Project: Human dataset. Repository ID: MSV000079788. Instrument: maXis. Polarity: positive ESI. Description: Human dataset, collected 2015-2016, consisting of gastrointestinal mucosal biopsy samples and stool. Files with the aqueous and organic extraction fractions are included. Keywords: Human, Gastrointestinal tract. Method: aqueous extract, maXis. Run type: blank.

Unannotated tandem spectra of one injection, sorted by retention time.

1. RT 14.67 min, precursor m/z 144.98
80.04(32)
103.95(822)
105.95(215)
121.96(1000)
122.96(41)
123.96(440)
127.04(32)
131.96(609)
132.96(54)
133.95(314)

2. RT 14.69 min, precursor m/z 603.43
133.08(71)
140.03(20)
144.07(33)
147.10(22)
152.54(25)
154.04(21)
166.09(41)
177.11(54)
186.78(28)
200.04(22)
205.14(33)
211.45(24)
213.18(23)
227.12(31)
239.14(34)
249.04(23)
257.25(21)
260.06(22)
261.06(21)
270.73(21)
322.30(39)
325.26(52)
331.20(23)
333.19(22)
345.20(24)
360.20(26)
384.24(21)
391.21(22)
473.31(21)
527.27(21)
601.36(21)
601.45(72)
601.70(40)
603.43(1000)
603.51(34)
603.72(22)

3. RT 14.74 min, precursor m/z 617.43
139.03(5)
144.07(10)
175.13(5)
352.23(5)
413.96(7)
539.99(10)
614.43(7)
614.71(5)
615.36(21)
615.46(10)
615.86(18)
617.43(1000)

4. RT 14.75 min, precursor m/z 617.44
102.07(7)
117.09(7)
133.08(6)
151.08(7)
175.13(5)
177.11(8)
265.18(7)
287.13(5)
351.95(6)
389.23(5)
393.96(6)
413.97(6)
455.98(11)
459.28(5)
475.98(8)
477.98(10)
539.99(31)
558.00(8)
614.42(7)
615.37(22)
615.45(10)
615.73(11)
615.87(14)
617.44(1000)

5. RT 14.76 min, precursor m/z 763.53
103.07(10)
117.09(17)
118.09(10)
133.08(42)
141.16(17)
144.08(12)
146.09(11)
166.08(17)
175.13(11)
177.11(18)
178.11(10)
199.09(13)
199.20(21)
200.20(10)
215.19(9)
229.21(10)
233.17(10)
235.15(14)
257.19(12)
265.68(15)
273.18(17)
310.21(11)
331.22(9)
343.19(10)
373.21(14)
431.25(10)
456.15(10)
737.47(11)
760.16(11)
760.51(10)
760.83(11)
761.55(24)
763.13(11)
763.53(1000)
763.67(15)
763.86(9)

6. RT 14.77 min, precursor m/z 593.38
117.09(19)
133.08(31)
141.16(16)
161.11(13)
163.75(19)
168.10(23)
169.19(14)
173.09(12)
175.13(16)
175.75(13)
177.10(19)
201.79(13)
227.11(12)
328.32(16)
342.52(12)
373.22(14)
378.19(12)
412.72(12)
563.38(14)
588.19(14)
590.38(84)
590.88(90)
591.38(42)
591.45(16)
591.70(46)
591.88(42)
593.28(14)
593.38(1000)
593.48(52)

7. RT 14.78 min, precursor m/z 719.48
101.05(7)
117.08(10)
141.15(8)
171.16(5)
175.09(10)
177.10(17)
188.10(8)
191.12(6)
199.08(8)
199.20(10)
213.21(6)
214.14(8)
215.19(7)
217.11(7)
243.22(7)
257.23(5)
287.13(7)
331.20(5)
373.19(6)
403.20(8)
419.19(6)
563.34(5)
715.93(6)
716.42(8)
716.51(5)
716.76(25)
716.90(9)
717.02(5)
717.10(23)
717.34(6)
717.44(21)
717.76(12)
719.09(7)
719.34(5)
719.48(1000)
719.72(7)

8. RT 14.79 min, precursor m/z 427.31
114.31(11)
115.95(12)
121.96(11)
146.03(13)
156.07(11)
157.00(11)
162.97(17)
172.98(12)
176.97(12)
178.99(12)
184.08(37)
185.08(13)
195.48(13)
201.01(13)
203.00(11)
205.05(14)
215.89(12)
219.11(11)
232.34(13)
249.02(12)
287.67(13)
296.28(12)
296.31(28)
302.33(12)
324.30(106)
354.25(11)
370.18(12)
371.23(11)
378.21(12)
381.00(11)
410.42(12)
425.08(12)
425.26(97)
425.32(34)
425.81(15)
427.31(1000)

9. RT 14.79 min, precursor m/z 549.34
111.03(13)
117.08(18)
133.08(28)
139.02(14)
146.03(14)
157.15(23)
160.05(13)
161.54(14)
167.05(13)
177.10(31)
193.01(14)
195.11(19)
215.07(17)
225.40(15)
249.05(14)
301.18(17)
311.28(16)
337.12(13)
427.22(13)
440.88(13)
455.21(13)
484.35(13)
507.25(16)
546.33(19)
546.36(19)
546.84(39)
547.33(27)
547.36(47)
549.01(15)
549.26(13)
549.34(1000)

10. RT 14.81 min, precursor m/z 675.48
117.09(12)
124.08(10)
133.08(9)
144.07(8)
146.08(6)
161.11(5)
166.09(7)
177.11(13)
178.11(9)
205.14(6)
228.16(7)
271.14(5)
294.20(5)
331.20(5)
341.23(5)
672.49(10)
673.41(8)
673.49(8)
675.48(1000)
675.66(5)

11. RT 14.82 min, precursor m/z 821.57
111.12(13)
117.09(45)
133.08(25)
141.16(56)
166.09(18)
169.18(15)
171.17(18)
177.11(31)
221.13(14)
228.16(20)
243.22(17)
250.17(14)
258.23(14)
265.18(19)
272.18(17)
287.18(15)
323.22(13)
331.20(20)
338.22(18)
367.24(18)
373.20(18)
387.22(14)
401.23(13)
403.21(14)
431.24(13)
433.22(15)
459.28(19)
561.33(14)
591.34(13)
679.45(14)
737.46(17)
817.53(17)
818.01(30)
819.59(37)
821.57(1000)
821.71(22)

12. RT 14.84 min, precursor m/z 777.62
103.08(7)
117.10(23)
124.08(13)
131.08(7)
133.09(17)
141.17(16)
177.12(26)
199.11(13)
199.14(8)
199.22(19)
205.16(10)
229.23(7)
235.19(7)
242.20(8)
243.19(8)
250.20(8)
257.16(8)
257.26(9)
258.21(7)
272.22(11)
273.26(7)
293.24(8)
302.29(8)
315.30(7)
317.21(11)
331.19(9)
345.25(7)
373.24(7)
395.34(11)
417.29(8)
554.54(7)
577.39(7)
731.54(8)
775.60(7)
777.23(13)
777.62(1000)

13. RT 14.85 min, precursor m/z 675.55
102.07(52)
102.58(45)
117.10(82)
133.09(47)
141.17(57)
144.09(42)
146.10(36)
147.11(34)
161.12(37)
166.10(37)
175.15(39)
177.12(83)
188.11(44)
191.14(46)
199.11(38)
199.14(32)
199.22(41)
210.13(32)
219.17(31)
221.16(70)
249.08(32)
303.20(39)
387.27(40)
431.30(56)
672.00(34)
672.50(40)
672.58(44)
672.61(39)
673.17(31)
673.50(52)
673.57(34)
673.81(40)
675.15(104)
675.54(1000)

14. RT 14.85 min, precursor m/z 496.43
122.31(32)
132.63(34)
158.58(44)
160.99(36)
167.02(33)
172.99(39)
173.09(35)
173.12(33)
185.02(32)
186.96(77)
210.59(42)
228.14(33)
240.25(36)
246.09(32)
253.10(34)
256.94(33)
258.12(35)
258.28(49)
273.28(33)
285.99(33)
287.97(35)
311.01(36)
317.01(31)
344.04(31)
381.32(35)
407.19(31)
433.31(37)
434.23(33)
453.38(40)
493.48(37)
494.42(65)
494.50(41)
494.59(48)
496.11(49)
496.28(35)
496.43(1000)

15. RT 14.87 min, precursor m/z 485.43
92.07(18)
135.02(16)
142.00(17)
144.09(22)
153.99(17)
161.00(21)
161.07(18)
163.00(16)
175.01(16)
195.60(20)
202.10(22)
218.06(29)
218.89(17)
240.28(30)
241.60(16)
245.22(18)
246.08(17)
247.07(28)
268.33(17)
281.09(19)
287.87(17)
314.13(20)
321.29(18)
322.89(17)
324.06(16)
340.18(18)
343.27(17)
363.73(17)
365.19(18)
395.63(21)
407.91(16)
463.30(17)
482.44(36)
483.44(45)
483.87(25)
485.43(1000)

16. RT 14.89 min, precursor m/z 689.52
102.07(9)
117.09(9)
124.08(13)
133.09(34)
144.08(9)
147.10(5)
151.09(5)
157.16(5)
164.09(5)
166.09(10)
177.11(11)
195.11(7)
212.24(6)
221.14(6)
221.16(5)
228.17(7)
232.13(5)
233.18(5)
243.12(5)
243.18(6)
257.19(5)
265.19(6)
280.19(6)
289.16(7)
301.22(7)
309.22(5)
331.21(7)
391.22(5)
431.26(5)
621.41(6)
679.45(9)
686.43(6)
687.46(20)
687.80(16)
689.52(1000)
689.78(13)

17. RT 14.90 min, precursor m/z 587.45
117.09(18)
133.09(25)
134.09(21)
141.16(14)
144.08(17)
146.10(13)
147.10(16)
175.14(16)
177.11(19)
195.11(12)
199.09(20)
212.15(17)
215.20(12)
240.24(13)
257.25(16)
273.17(14)
308.21(12)
316.17(23)
345.19(15)
373.22(14)
462.28(16)
584.46(25)
585.39(13)
585.46(25)
587.45(1000)
587.55(13)

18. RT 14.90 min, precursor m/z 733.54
102.57(29)
117.09(43)
133.09(65)
146.10(34)
161.12(27)
165.10(32)
166.09(46)
171.17(29)
175.13(24)
176.13(24)
177.11(87)
188.10(31)
193.14(29)
199.10(25)
199.21(27)
221.13(26)
221.16(27)
301.16(25)
301.22(25)
308.23(27)
323.24(28)
337.24(24)
373.22(25)
431.26(25)
432.26(36)
433.24(24)
687.47(31)
712.81(30)
730.81(27)
731.50(49)
731.55(62)
731.82(41)
733.15(29)
733.54(1000)
733.63(35)
733.79(26)

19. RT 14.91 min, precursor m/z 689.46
117.08(13)
124.07(10)
133.08(22)
141.15(24)
144.07(14)
147.09(12)
173.08(18)
175.12(14)
177.10(32)
199.08(21)
199.19(14)
221.14(14)
242.16(12)
249.18(11)
250.16(15)
272.17(15)
279.18(14)
294.19(21)
303.15(10)
331.18(10)
375.21(14)
417.20(10)
419.19(10)
459.25(10)
475.25(11)
621.36(13)
644.69(14)
645.04(12)
679.40(17)
687.40(43)
687.45(10)
687.74(48)
689.46(1000)
689.72(12)

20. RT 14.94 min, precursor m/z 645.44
101.05(7)
102.06(9)
115.06(6)
117.08(6)
131.06(6)
133.07(16)
141.15(10)
155.09(6)
158.08(6)
172.09(6)
175.12(8)
177.10(18)
191.11(7)
195.10(6)
199.08(7)
199.19(9)
215.18(7)
229.20(7)
243.16(6)
287.18(6)
389.18(6)
389.22(10)
419.18(6)
563.33(7)
621.36(7)
642.85(6)
643.38(12)
643.47(7)
643.72(10)
645.30(7)
645.44(1000)

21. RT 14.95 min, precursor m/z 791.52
46.23(34)
102.06(27)
103.06(30)
117.08(38)
133.07(84)
141.15(73)
144.06(50)
146.08(27)
166.07(37)
175.12(34)
177.10(45)
199.19(37)
235.14(26)
250.16(47)
257.18(28)
264.17(25)
265.17(35)
279.18(34)
281.83(28)
287.18(31)
294.19(25)
313.18(28)
323.21(26)
331.19(26)
389.18(43)
389.21(33)
417.21(31)
429.24(26)
431.23(29)
721.43(32)
787.97(30)
788.46(38)
789.47(31)
791.46(110)
791.52(1000)
791.78(67)

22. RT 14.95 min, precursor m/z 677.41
102.06(31)
103.07(23)
117.08(30)
124.07(18)
133.07(33)
141.15(27)
144.06(20)
146.08(22)
177.10(54)
178.42(19)
191.11(39)
199.08(36)
199.19(21)
221.62(21)
228.15(26)
244.21(21)
255.13(20)
257.17(18)
257.23(21)
257.67(25)
272.18(19)
331.18(23)
373.19(21)
387.20(22)
445.24(22)
526.30(19)
621.37(25)
630.70(18)
635.02(23)
673.73(23)
674.46(18)
675.44(108)
677.41(1000)
677.73(40)

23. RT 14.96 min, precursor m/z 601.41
102.06(6)
133.07(15)
135.08(6)
141.15(12)
147.09(8)
166.08(11)
173.08(6)
177.10(13)
188.09(6)
193.09(6)
205.13(5)
210.10(6)
221.12(7)
235.16(5)
247.03(7)
255.14(5)
273.14(6)
294.18(7)
361.19(8)
447.26(5)
598.36(7)
598.84(7)
599.35(6)
601.29(6)
601.35(52)
601.42(1000)
601.68(14)

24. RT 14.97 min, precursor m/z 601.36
102.05(11)
117.07(8)
124.06(11)
133.06(11)
144.05(7)
146.07(7)
147.08(7)
151.06(8)
177.08(19)
199.17(8)
215.16(8)
221.10(9)
235.11(7)
239.10(7)
279.17(6)
303.13(7)
323.18(7)
455.27(6)
597.81(7)
598.30(8)
598.80(9)
598.97(6)
599.04(7)
599.30(10)
599.35(10)
601.37(1000)
601.47(15)
601.63(13)

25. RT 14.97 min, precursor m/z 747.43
117.07(19)
133.06(20)
141.14(21)
144.05(19)
146.07(17)
147.08(12)
161.09(15)
166.06(14)
175.10(20)
177.08(17)
188.07(24)
199.06(18)
210.08(18)
233.13(13)
272.15(13)
286.17(15)
387.17(13)
389.19(12)
403.16(12)
453.28(14)
521.21(13)
621.31(12)
677.85(12)
693.32(13)
698.34(14)
743.88(53)
744.38(53)
744.88(26)
745.38(32)
745.43(17)
745.72(13)
747.23(12)
747.37(86)
747.44(1000)
747.56(16)
747.70(28)

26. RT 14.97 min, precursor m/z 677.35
102.05(61)
117.07(37)
131.07(32)
133.06(111)
141.14(70)
144.05(28)
146.07(26)
155.07(27)
177.08(68)
199.17(38)
200.07(25)
205.11(36)
233.13(40)
250.14(27)
257.15(33)
257.20(56)
264.16(25)
287.15(25)
315.68(29)
329.13(25)
330.18(25)
331.16(23)
343.15(30)
359.14(25)
373.16(31)
387.18(40)
395.25(29)
401.18(29)
447.22(26)
505.24(24)
563.28(49)
673.87(23)
674.37(56)
675.39(177)
677.02(30)
677.35(1000)

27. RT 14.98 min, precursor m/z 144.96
65.99(36)
103.94(812)
104.94(72)
105.94(325)
107.75(33)
121.95(1000)
122.95(59)
123.94(718)
131.94(989)
132.94(62)
133.94(392)

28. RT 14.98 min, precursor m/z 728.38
102.05(37)
117.07(41)
124.06(21)
133.06(94)
141.14(46)
146.07(33)
151.06(21)
173.07(25)
175.10(30)
177.08(35)
199.06(37)
199.17(23)
210.08(28)
215.17(32)
228.13(41)
228.63(20)
231.15(20)
257.20(37)
285.23(25)
301.16(28)
308.17(46)
317.14(25)
329.14(26)
331.15(20)
345.13(20)
387.17(22)
453.28(21)
725.38(54)
725.47(21)
726.39(78)
726.69(23)
728.02(194)
728.25(22)
728.38(1000)
728.60(26)
728.70(49)

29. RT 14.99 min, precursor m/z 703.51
117.09(14)
124.08(8)
133.08(23)
141.16(34)
146.09(15)
147.10(10)
151.08(9)
161.11(11)
175.13(12)
177.11(23)
191.12(11)
199.20(10)
205.14(10)
215.19(16)
228.16(10)
233.17(12)
279.19(11)
286.70(8)
308.21(10)
316.21(10)
323.22(12)
331.20(11)
352.24(12)
361.20(11)
373.20(13)
417.23(9)
431.25(12)
445.26(9)
699.45(14)
699.95(83)
700.45(56)
700.56(8)
700.95(37)
701.45(18)
701.51(13)
703.51(1000)

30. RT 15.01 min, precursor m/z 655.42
102.06(17)
103.07(21)
117.09(33)
133.08(21)
141.16(22)
144.07(43)
147.09(19)
166.08(19)
175.12(26)
177.10(27)
188.09(19)
191.12(23)
199.09(36)
215.19(21)
228.16(24)
243.11(31)
264.19(17)
329.29(21)
331.20(21)
338.23(16)
361.20(17)
387.22(25)
417.23(24)
437.75(19)
485.32(16)
518.32(18)
562.84(16)
635.38(17)
652.74(20)
653.44(67)
653.51(28)
653.54(28)
653.74(19)
655.07(22)
655.43(1000)
655.52(73)

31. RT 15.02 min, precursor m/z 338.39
53.08(185)
93.11(171)
95.10(328)
97.08(247)
98.08(165)
100.09(497)
111.09(304)
111.13(221)
114.11(423)
121.12(402)
123.13(227)
124.13(165)
125.11(221)
128.12(457)
135.14(1000)
139.13(260)
142.05(163)
142.14(199)
149.15(716)
153.15(338)
156.16(207)
163.17(282)
167.16(193)
170.18(187)
184.20(235)
191.21(443)
195.08(175)
205.22(296)
226.28(153)
254.28(177)
268.30(243)
296.37(213)
303.35(266)
305.35(171)
321.36(356)
338.39(270)

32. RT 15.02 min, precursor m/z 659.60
102.08(11)
103.09(11)
117.11(16)
124.10(10)
133.10(25)
146.12(10)
147.12(11)
151.11(9)
166.11(10)
177.14(22)
188.13(10)
199.23(10)
221.19(11)
229.25(9)
238.18(11)
264.23(9)
403.28(10)
447.32(10)
478.33(9)
563.46(11)
605.81(10)
634.84(10)
639.51(10)
655.55(10)
656.04(73)
656.55(75)
656.63(13)
657.05(27)
657.55(19)
657.58(9)
657.63(10)
659.60(1000)
659.72(11)
659.85(11)

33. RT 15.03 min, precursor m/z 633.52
102.08(16)
103.09(16)
117.11(22)
124.10(18)
133.11(49)
141.18(26)
161.07(16)
166.11(22)
177.14(26)
221.17(22)
228.20(22)
257.28(17)
329.24(19)
371.29(18)
389.31(15)
395.38(18)
563.45(24)
621.50(31)
622.51(16)
629.84(25)
630.17(28)
630.51(20)
630.84(24)
631.17(17)
631.56(63)
633.53(1000)
633.85(20)

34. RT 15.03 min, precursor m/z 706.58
117.11(25)
124.10(22)
133.10(98)
141.19(34)
166.11(26)
175.16(24)
177.14(52)
191.15(20)
199.12(48)
199.23(27)
215.23(21)
221.20(22)
239.17(20)
256.24(22)
331.26(32)
345.29(20)
373.27(21)
375.25(33)
375.28(21)
490.38(22)
654.86(23)
679.56(21)
683.54(33)
683.88(43)
702.89(35)
703.22(67)
703.56(85)
703.63(435)
703.72(27)
704.25(29)
704.34(24)
704.63(240)
706.26(27)
706.58(1000)
706.82(21)
706.90(40)

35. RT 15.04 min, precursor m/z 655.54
117.11(23)
133.11(63)
144.10(46)
146.12(22)
161.14(27)
166.11(29)
175.16(25)
177.14(29)
191.15(39)
199.12(23)
221.17(22)
221.20(27)
329.35(47)
331.25(35)
375.25(22)
433.30(33)
487.37(24)
563.44(28)
621.50(37)
652.52(27)
653.56(106)
653.62(24)
653.85(26)
655.19(106)
655.45(22)
655.54(1000)
655.63(48)

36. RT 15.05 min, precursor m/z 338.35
93.07(371)
95.09(523)
97.07(278)
97.10(833)
100.08(359)
107.09(430)
109.10(634)
111.08(496)
114.09(308)
115.10(201)
121.10(726)
125.10(532)
128.11(381)
135.12(1000)
136.12(196)
137.14(259)
139.12(362)
142.13(340)
142.16(162)
149.13(760)
156.14(304)
163.15(325)
167.14(219)
170.16(322)
177.17(259)
191.18(330)
198.19(162)
213.20(166)
254.29(208)
296.34(404)
303.31(614)
304.32(344)
320.33(192)
321.32(455)
322.32(258)
338.35(815)

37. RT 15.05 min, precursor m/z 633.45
124.08(16)
133.09(30)
141.16(16)
144.08(19)
151.09(19)
175.07(16)
175.14(19)
177.11(30)
191.13(29)
199.10(20)
199.21(31)
215.20(17)
279.71(17)
389.22(16)
417.25(18)
621.43(36)
621.48(17)
630.10(29)
630.42(21)
630.76(23)
630.92(19)
631.48(92)
633.45(1000)
633.77(16)

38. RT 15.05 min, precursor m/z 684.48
102.07(26)
103.08(16)
117.09(19)
133.09(40)
144.08(36)
171.18(17)
177.11(22)
185.16(21)
199.10(22)
199.21(23)
279.21(24)
315.24(19)
395.32(18)
400.27(22)
579.37(16)
629.43(22)
639.75(18)
679.47(32)
681.47(20)
682.14(40)
682.50(119)
682.59(26)
682.80(26)
684.13(192)
684.48(1000)
684.80(39)

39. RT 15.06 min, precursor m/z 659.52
102.07(36)
103.07(28)
117.09(25)
129.10(25)
133.09(58)
141.17(71)
144.08(34)
146.10(40)
147.10(29)
151.09(33)
171.17(26)
175.13(39)
177.12(23)
199.10(31)
199.21(26)
228.17(30)
235.15(28)
243.23(24)
272.20(36)
317.20(25)
373.22(31)
375.24(24)
401.26(24)
417.24(28)
447.30(33)
621.42(27)
655.96(157)
656.46(130)
656.97(127)
657.46(52)
659.12(48)
659.52(1000)
659.61(24)
659.77(24)

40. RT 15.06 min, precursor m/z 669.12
117.09(50)
133.09(87)
141.17(35)
173.10(49)
177.11(72)
199.10(51)
205.14(35)
215.20(53)
221.14(40)
228.18(52)
257.19(38)
257.25(36)
273.18(37)
311.30(39)
373.23(43)
401.26(34)
604.43(38)
620.41(37)
621.42(58)
667.45(56)
667.55(34)
668.78(924)
668.99(63)
669.12(1000)
669.45(580)
669.51(75)
